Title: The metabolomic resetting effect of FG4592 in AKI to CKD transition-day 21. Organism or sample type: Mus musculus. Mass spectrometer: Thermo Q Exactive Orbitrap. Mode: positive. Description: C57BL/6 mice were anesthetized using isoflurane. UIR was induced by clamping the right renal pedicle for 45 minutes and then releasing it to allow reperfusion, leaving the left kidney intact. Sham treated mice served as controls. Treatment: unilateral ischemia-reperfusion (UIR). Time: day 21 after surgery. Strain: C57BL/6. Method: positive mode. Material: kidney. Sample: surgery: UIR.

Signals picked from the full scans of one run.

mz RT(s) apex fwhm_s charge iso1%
114.1 695 6.0e5 33 - -
151.1 695 5.8e5 15 - -
137.1 695 2.0e5 21 - -
112.0 697 1.3e6 6 - -
391.3 697 7.9e5 118 - -
301.1 697 7.7e5 62 - -
381.3 697 3.9e5 6 - -
111.1 697 3.8e5 17 - -
257.3 697 3.2e5 9 - -
187.1 697 2.9e5 24 - -
271.1 697 2.7e5 6 - -
117.1 697 2.4e5 56 - -
168.1 697 2.0e5 32 - -
205.1 698 1.9e6 9 - -
104.1 698 1.2e6 29 - -
128.1 698 9.5e5 24 - -
156.0 698 3.8e5 38 - -
274.2 698 2.9e5 6 - -
237.1 698 2.4e5 15 - -
183.1 698 2.1e5 52 - -
118.1 700 3.7e6 70 - -
379.3 700 4.7e5 8 - -
286.2 700 4.5e5 6 - -
100.0 700 3.9e5 239 - -
128.1 700 3.7e5 24 - -
174.1 700 3.3e5 14 - -
129.1 700 3.1e5 23 - -
129.1 700 3.1e5 15 - -
125.1 700 2.3e5 9 - -
132.1 701 3.1e6 12 1 7
256.3 701 2.1e6 21 - -
166.1 701 1.7e6 56 1 12
136.1 701 1.1e6 12 - -
181.0 701 6.8e5 14 1 22
194.1 701 6.4e5 14 - -
154.1 701 2.6e5 65 - -
227.2 701 2.0e5 8 - -
144.1 703 2.6e6 7 1 8
114.1 703 1.5e6 21 - -
101.1 703 1.1e6 30 - -
198.2 703 1.0e6 6 - -
324.1 703 8.4e5 6 - -
180.2 703 6.7e5 4 - -
297.3 703 2.9e5 15 - -
163.1 703 2.6e5 6 - -
282.2 703 2.6e5 14 - -
112.1 703 2.2e5 151 - -
171.1 704 2.1e6 26 1 10
141.1 704 4.6e5 9 - -
158.1 704 4.6e5 129 - -
156.1 704 4.4e5 20 - -
226.2 706 3.4e6 6 - -
102.1 706 2.1e6 21 - -
129.1 706 2.9e5 21 - -
337.1 706 2.6e5 12 - -
152.1 706 2.3e5 68 - -
194.1 706 2.2e5 52 - -
315.1 707 3.8e6 6 - -
104.1 707 1.0e6 39 - -
257.3 707 4.7e5 11 - -
156.1 707 4.0e5 46 - -
110.5 707 2.9e5 11 - -
146.1 707 2.5e5 11 - -
136.1 709 1.1e6 20 - -
224.1 709 6.4e5 14 - -
209.1 709 5.7e5 6 1 20
199.2 709 5.0e5 21 1 13
466.2 709 4.2e5 6 - -
268.2 710 2.4e6 6 - -
260.3 710 2.2e6 5 - -
319.2 710 1.5e6 5 - -
337.2 710 1.4e6 8 1 21
377.2 710 1.2e6 6 1 15
301.2 710 9.0e5 5 1 27
208.1 710 6.8e5 6 - -
141.1 710 4.3e5 12 - -
267.2 710 3.8e5 6 - -
184.1 712 1.2e6 6 - -
337.3 712 6.6e5 6 - -
198.0 712 3.3e5 11 - -
518.3 712 2.8e5 41 1 31
525.4 712 2.4e5 8 - -
195.1 712 2.2e5 8 - -
116.1 713 3.1e6 36 - -
102.1 713 2.1e6 8 - -
137.0 713 2.1e6 14 - -
113.0 713 1.9e6 50 - -
316.2 713 7.2e5 21 1 17
156.1 713 6.1e5 9 - -
212.0 715 4.2e6 6 1 4
304.3 715 1.1e6 5 - -
427.3 715 1.0e6 8 - -
114.1 715 6.5e5 36 - -
297.3 715 4.6e5 12 - -
132.1 717 3.0e6 14 1 7
120.1 717 1.0e6 40 - -
130.1 717 6.5e5 21 - -
132.1 717 3.8e5 6 - -
230.2 717 3.8e5 9 - -
214.2 718 1.3e6 9 1 14
